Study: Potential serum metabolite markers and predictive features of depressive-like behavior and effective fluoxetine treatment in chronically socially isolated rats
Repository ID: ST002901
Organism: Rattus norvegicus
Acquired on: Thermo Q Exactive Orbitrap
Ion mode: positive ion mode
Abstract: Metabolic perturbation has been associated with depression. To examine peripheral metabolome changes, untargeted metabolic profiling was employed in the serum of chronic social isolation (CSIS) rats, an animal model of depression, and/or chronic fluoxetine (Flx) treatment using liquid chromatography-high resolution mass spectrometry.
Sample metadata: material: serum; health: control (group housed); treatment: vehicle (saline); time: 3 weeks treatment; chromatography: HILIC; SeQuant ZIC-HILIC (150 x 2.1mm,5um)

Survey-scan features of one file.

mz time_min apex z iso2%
240.0603 1.10 1.3e5 - -
850.7804 1.10 1.3e5 - -
104.1067 1.15 9.7e5 - -
141.0694 1.15 8.4e5 - -
170.0720 1.15 5.2e5 - -
128.0616 1.15 3.4e5 - -
208.0413 1.15 3.3e5 - -
181.0408 1.15 3.2e5 - -
169.0642 1.15 3.1e5 - -
168.0802 1.15 2.5e5 - -
137.0705 1.15 2.1e5 - -
162.0225 1.15 1.8e5 - -
366.3351 1.15 1.8e5 - -
182.0959 1.15 1.7e5 - -
187.0303 1.15 1.6e5 - -
180.0464 1.15 1.4e5 - -
108.0804 1.15 1.3e5 - -
118.1222 1.15 7.2e4 - -
216.1012 1.21 5.5e5 - -
386.1350 1.21 5.4e5 1 28
301.2151 1.21 3.6e5 - -
150.0909 1.21 1.4e5 - -
343.3387 1.21 5.4e4 - -
85.0394 1.21 3.7e4 - -
236.0829 1.27 7.6e5 - -
224.0370 1.27 4.1e5 - -
205.0966 1.27 2.6e5 - -
151.0862 1.27 2.5e5 - -
111.0550 1.27 2.3e5 - -
158.0960 1.27 1.1e5 - -
130.0608 1.27 6.7e4 - -
335.2206 1.33 3.0e5 - -
165.1018 1.33 1.6e5 - -
155.0699 1.33 1.3e5 - -
100.0390 1.33 4.2e4 - -
163.0304 1.39 1.4e6 - -
207.0379 1.39 1.3e6 1 -
179.0252 1.39 1.3e6 1 29
142.0773 1.39 1.2e6 1 -
166.0858 1.39 1.0e6 - -
179.0430 1.39 1.0e6 - -
141.0694 1.39 9.5e5 - -
128.0617 1.39 6.6e5 - -
196.0963 1.39 6.5e5 - -
238.0623 1.39 5.8e5 - -
244.1532 1.39 5.5e5 - -
165.0274 1.39 4.2e5 - -
195.0565 1.39 4.2e5 - -
193.0419 1.39 4.0e5 - -
241.0758 1.39 3.8e5 - -
168.0803 1.39 3.8e5 - -
115.0540 1.39 3.4e5 - -
60.0185 1.39 3.1e5 - -
120.0805 1.39 3.0e5 - -
200.1275 1.39 2.9e5 - -
154.0858 1.39 2.5e5 - -
242.0619 1.39 2.4e5 - -
270.1689 1.39 2.3e5 - -
227.1384 1.39 2.2e5 - -
137.0140 1.39 2.1e5 - -
322.2001 1.39 2.1e5 - -
222.1123 1.39 1.6e5 - -
161.0705 1.39 1.6e5 - -
282.1686 1.39 1.6e5 - -
243.0726 1.39 1.4e5 - -
242.1378 1.39 1.2e5 - -
226.1067 1.39 8.9e4 - -
272.1482 1.39 8.4e4 - -
256.1536 1.39 7.7e4 - -
155.1174 1.39 7.4e4 - -
241.0986 1.39 5.4e4 - -
255.1580 1.39 5.1e4 - -
140.1067 1.44 6.4e5 - -
239.1386 1.44 6.3e5 - -
184.0965 1.44 5.3e5 - -
168.1227 1.44 3.8e5 - -
289.1170 1.44 1.4e5 - -
251.1845 1.44 1.2e5 - -
214.1067 1.44 1.0e5 - -
83.0692 1.44 6.8e4 - -
256.1746 1.50 1.6e6 - -
146.9799 1.50 7.7e5 - -
61.0397 1.50 7.0e5 - -
297.1435 1.50 5.9e5 - -
226.1431 1.50 3.2e5 - -
237.1228 1.50 1.3e5 - -
241.1537 1.50 5.6e4 - -
267.1708 1.50 5.3e4 - -
368.4237 1.50 4.4e4 - -
136.0212 1.50 3.0e4 - -
119.0601 1.55 1.3e6 - -
201.1017 1.55 1.2e6 - -
89.0707 1.55 1.2e6 - -
60.0445 1.55 9.8e5 - -
120.0441 1.55 9.2e5 - -
281.0581 1.55 9.0e5 - -
186.1120 1.55 7.4e5 - -
209.0915 1.55 7.1e5 - -
158.0807 1.55 6.1e5 - -
172.0963 1.55 6.0e5 - -
86.0598 1.55 5.8e5 - -
159.0913 1.55 4.3e5 - -
130.0648 1.55 4.2e5 - -
136.0752 1.55 4.0e5 - -
155.0810 1.55 3.7e5 - -
152.0702 1.55 3.7e5 - -
130.0495 1.55 3.4e5 - -
255.1119 1.55 2.9e5 1 -
194.0806 1.55 2.9e5 - -
198.1119 1.55 2.8e5 - -
144.1016 1.55 2.8e5 - -
188.0912 1.55 2.6e5 - -
125.0706 1.55 2.6e5 - -
137.0707 1.55 2.6e5 - -
101.0707 1.55 2.3e5 - -
80.0493 1.55 2.1e5 - -
299.1379 1.55 2.0e5 - -
183.1125 1.55 2.0e5 - -
160.0965 1.55 1.9e5 - -
211.1071 1.55 1.9e5 - -
212.1276 1.55 1.9e5 - -
367.3357 1.55 1.7e5 - -
181.0966 1.55 1.7e5 - -
79.0413 1.55 1.6e5 - -
142.0859 1.55 1.6e5 - -
251.1381 1.55 1.5e5 - -
140.0702 1.55 1.4e5 - -
228.1225 1.55 1.4e5 - -
216.1225 1.55 1.1e5 - -
144.0652 1.55 1.1e5 - -
182.0807 1.55 1.1e5 - -
132.0804 1.55 1.1e5 - -
112.0754 1.55 1.1e5 - -
244.1172 1.55 8.8e4 - -
148.0753 1.55 8.4e4 - -
286.1639 1.55 7.1e4 - -
83.0801 1.55 7.0e4 - -
149.0958 1.55 6.6e4 - -
132.0554 1.55 6.5e4 - -
331.1893 1.55 5.0e4 - -
141.1131 1.55 4.5e4 - -
388.2528 1.61 1.5e6 - -
251.0841 1.61 1.2e6 - -
132.0652 1.61 1.1e6 - -
118.0860 1.61 9.2e5 1 -
160.0753 1.61 9.1e5 - -
207.0380 1.61 5.7e5 - -
169.0967 1.61 5.6e5 - -
141.0655 1.61 4.5e5 - -
245.0912 1.61 4.5e5 - -
225.1228 1.61 4.4e5 - -
213.1228 1.61 3.6e5 - -
108.0679 1.61 3.5e5 - -
188.0701 1.61 2.8e5 - -
128.0702 1.61 2.5e5 - -
110.0598 1.61 2.2e5 - -
301.1173 1.61 1.9e5 - -
170.0807 1.61 1.4e5 - -
76.0392 1.61 1.4e5 - -
232.1171 1.61 1.2e5 - -
122.0838 1.61 6.7e4 - -
133.1049 1.61 4.5e4 - -
104.0703 1.66 4.6e5 - -
74.0963 1.66 3.2e5 - -
128.1067 1.66 2.4e5 - -
151.0863 1.66 2.2e5 - -
215.1061 1.71 1.1e6 - -
177.1018 1.71 8.9e5 - -
195.1123 1.71 5.1e5 - -
134.0961 1.71 2.9e5 - -
135.0913 1.71 2.2e5 - -
240.1417 1.71 1.6e5 - -
283.1280 1.71 1.2e5 - -
137.0594 1.71 8.7e4 - -
202.1068 1.77 1.5e6 - -
432.2790 1.77 1.2e6 - -
184.0963 1.77 8.2e5 - -
342.3355 1.77 3.9e5 1 -
114.0911 1.77 3.4e5 - -
366.3354 1.77 2.6e5 - -
83.0568 1.77 2.6e5 - -
149.1070 1.77 2.4e5 - -
171.1123 1.77 2.3e5 - -
154.0619 1.77 1.9e5 - -
370.3664 1.77 1.8e5 - -
368.3514 1.77 1.1e5 - -
103.9550 1.77 4.4e4 - -
124.0998 1.77 3.8e4 - -
107.0602 1.77 2.7e4 - -
178.0624 1.83 3.7e5 - -
178.0891 1.83 3.4e5 - -
205.1329 1.83 3.2e5 - -
135.0550 1.83 2.5e5 - -
269.0943 1.83 2.4e5 - -
175.0473 1.83 1.5e5 - -
133.0757 1.83 1.5e5 - -
145.9851 1.83 8.0e4 - -
121.0757 1.83 7.6e4 - -
278.2105 1.83 5.4e4 - -
245.1487 1.88 1.1e6 - -
476.3052 1.88 8.1e5 - -
61.0398 1.88 6.9e5 - -
64.0158 1.88 3.8e5 - -
85.0669 1.88 8.3e4 - -
379.1495 1.88 6.6e4 - -
131.0811 1.88 4.9e4 - -
162.0546 1.93 1.6e6 - -
130.0649 1.93 8.5e5 - -
127.0499 1.93 5.3e5 - -
83.0580 1.93 4.8e5 - -
243.1010 1.93 4.2e5 - -
475.3332 1.93 2.2e5 - -
199.1072 1.93 2.0e5 - -
102.0547 1.93 1.9e5 - -
173.1281 1.93 1.7e5 - -
110.0598 1.93 1.3e5 - -
125.0100 1.93 9.7e4 - -
876.5561 1.93 3.9e4 - -
458.2109 1.99 1.3e5 - -
83.0734 1.99 4.1e4 - -
126.0911 2.04 1.5e6 - -
408.2036 2.04 1.3e6 - -
248.0830 2.04 7.4e5 - -
245.0909 2.04 5.8e5 - -
83.0627 2.04 5.6e5 - -
224.1013 2.04 3.8e5 - -
224.0618 2.04 3.2e5 - -
224.1192 2.04 2.0e5 - -
143.1176 2.04 1.6e5 - -
179.0531 2.04 1.3e5 - -
142.0649 2.04 1.1e5 - -
77.0376 2.04 9.8e4 - -
83.0682 2.04 8.9e4 - -
143.0725 2.04 7.6e4 - -
256.2992 2.04 5.3e4 - -
67.0291 2.04 3.7e4 - -
128.0617 2.10 9.6e5 1 -
60.0445 2.10 6.4e5 - -
207.0465 2.10 5.6e5 - -
164.0736 2.10 4.8e5 - -
154.0773 2.10 4.6e5 - -
520.3314 2.10 4.3e5 - -
168.0804 2.10 3.4e5 - -
143.0852 2.10 3.2e5 - -
387.1488 2.10 2.9e5 - -
225.0747 2.10 2.5e5 - -
140.9912 2.10 2.5e5 - -
207.0699 2.10 2.2e5 - -
128.0815 2.10 2.1e5 - -
166.0341 2.10 2.1e5 - -
207.0435 2.10 1.8e5 - -
390.1488 2.10 1.3e5 - -
144.0566 2.10 1.3e5 - -
167.0385 2.10 1.0e5 - -
184.0332 2.10 8.7e4 - -
221.1279 2.10 7.6e4 - -
226.1051 2.10 6.7e4 - -
256.0984 2.10 5.7e4 - -
63.0223 2.10 4.5e4 - -
102.0452 2.10 4.0e4 - -
67.0537 2.10 3.6e4 - -
165.0462 2.15 1.3e6 1 -
151.0306 2.15 8.8e5 1 32
84.0572 2.15 7.2e5 1 -
141.0098 2.15 6.2e5 1 38
115.0539 2.15 5.9e5 1 -
138.9942 2.15 5.8e5 - -
140.0258 2.15 5.5e5 - -
251.1020 2.15 3.1e5 - -
170.0808 2.15 2.9e5 - -
116.0617 2.15 2.8e5 - -
144.0930 2.15 2.6e5 - -
136.0615 2.15 2.6e5 - -
172.0878 2.15 2.4e5 - -
250.0796 2.15 2.2e5 - -
130.0774 2.15 2.2e5 - -
152.0258 2.15 2.0e5 - -
178.0414 2.15 2.0e5 - -
226.0652 2.15 2.0e5 - -
167.0733 2.15 1.9e5 - -
182.0362 2.15 1.8e5 - -
209.0434 2.15 1.7e5 - -
114.0102 2.15 1.4e5 - -
284.3304 2.15 1.3e5 - -
101.0372 2.15 1.2e5 - -
137.0141 2.15 1.1e5 - -
138.0096 2.15 1.1e5 - -
89.0376 2.15 1.1e5 - -
171.0800 2.15 8.2e4 - -
542.8223 2.15 7.9e4 - -
127.0534 2.15 7.2e4 - -
98.9992 2.15 6.8e4 - -
542.8432 2.15 5.6e4 - -
106.0524 2.15 4.3e4 - -
224.0922 2.21 1.3e6 - -
225.0812 2.21 1.1e6 - -
534.1446 2.21 8.6e5 - -
129.0695 2.21 6.9e5 1 -
447.1586 2.21 6.4e5 1 79
227.0780 2.21 4.4e5 - -
207.0650 2.21 3.1e5 - -
219.1736 2.21 2.3e5 - -
142.0229 2.21 1.7e5 - -
390.3353 2.21 1.2e5 - -
170.0960 2.21 1.1e5 - -
236.0830 2.21 9.8e4 - -
249.0865 2.21 8.6e4 - -
110.0198 2.21 7.4e4 - -
164.0371 2.21 5.7e4 - -
116.0073 2.21 5.5e4 - -
149.0147 2.21 5.0e4 - -
226.1433 2.26 1.0e5 - -
116.1067 2.26 6.3e4 - -
104.1068 2.32 8.4e5 - -
564.3577 2.32 3.2e5 - -
141.1020 2.32 1.6e5 - -
368.4241 2.32 5.5e4 - -
82.0525 2.32 5.1e4 - -
158.0961 2.32 3.1e4 - -
74.0963 2.37 4.0e5 - -
656.6323 2.37 1.2e5 - -
134.0809 2.37 1.2e5 - -
182.9848 2.37 6.2e4 - -
160.0966 2.37 4.6e4 - -
298.1276 2.37 3.0e4 - -
250.0929 2.43 1.3e6 - -
88.0391 2.43 5.4e5 - -
231.1334 2.43 5.2e5 - -
195.0760 2.43 2.0e5 - -
125.0707 2.43 2.0e5 - -
440.1939 2.43 1.7e5 - -
137.0595 2.43 1.6e5 - -
212.1026 2.43 1.5e5 - -
158.0809 2.43 1.5e5 - -
241.1539 2.43 1.5e5 - -
176.0914 2.43 1.4e5 - -
209.0916 2.43 6.0e4 - -
309.0990 2.43 4.1e4 - -
172.0965 2.43 3.8e4 - -
235.0892 2.43 3.4e4 - -
887.5588 2.43 3.2e4 - -
121.0646 2.43 2.2e4 - -
132.0443 2.43 2.1e4 - -
110.0599 2.48 8.4e5 - -
217.1179 2.48 5.3e5 - -
261.1439 2.48 3.6e5 - -
198.0758 2.48 3.1e5 1 -
167.0733 2.48 2.5e5 - -
223.1438 2.48 1.9e5 - -
146.0809 2.48 1.7e5 - -
510.2685 2.48 1.3e5 - -
484.2198 2.48 8.1e4 - -
486.3932 2.48 6.2e4 1 -
117.0738 2.48 5.5e4 - -
147.0914 2.48 3.2e4 - -
200.0915 2.48 3.1e4 - -
388.1323 2.48 3.1e4 - -
191.0813 2.48 2.2e4 - -
114.0548 2.48 2.1e4 - -
150.0571 2.54 4.9e5 - -
281.1489 2.54 2.5e5 - -
96.0442 2.54 1.9e5 - -
264.1435 2.54 1.6e5 1 -
202.1070 2.54 1.5e5 - -
226.1068 2.54 8.5e4 - -
236.0582 2.54 4.9e4 - -
126.0547 2.54 4.6e4 - -
184.0965 2.54 3.6e4 - -
119.0602 2.54 2.5e4 - -
86.0598 2.60 1.2e6 - -
307.0738 2.60 1.8e5 - -
608.3840 2.60 1.7e5 1 -
168.0765 2.60 1.1e5 - -
245.1125 2.60 8.7e4 - -
151.0750 2.60 5.1e4 - -
126.0660 2.60 4.8e4 - -
876.5566 2.60 3.5e4 - -
113.0343 2.65 2.4e5 - -
267.0968 2.65 2.4e5 - -
626.4614 2.65 1.8e5 1 -
331.9860 2.65 1.7e5 - -
278.1226 2.65 1.5e5 - -
206.1019 2.65 1.3e5 - -
140.0703 2.65 1.1e5 - -
258.0788 2.65 1.1e5 - -
418.3305 2.65 1.0e5 1 -
120.0806 2.65 8.7e4 - -
250.1278 2.65 7.0e4 - -
183.0761 2.65 6.4e4 - -
627.5335 2.65 6.4e4 1 -
252.0529 2.65 5.3e4 - -
85.0395 2.65 4.8e4 - -
127.0499 2.65 3.9e4 - -
141.1132 2.65 3.9e4 - -
512.2846 2.65 3.0e4 - -
260.1487 2.65 2.7e4 - -
205.0604 2.65 2.7e4 - -
278.0935 2.65 2.7e4 - -
304.1569 2.65 2.5e4 - -
132.0475 2.71 6.7e5 - -
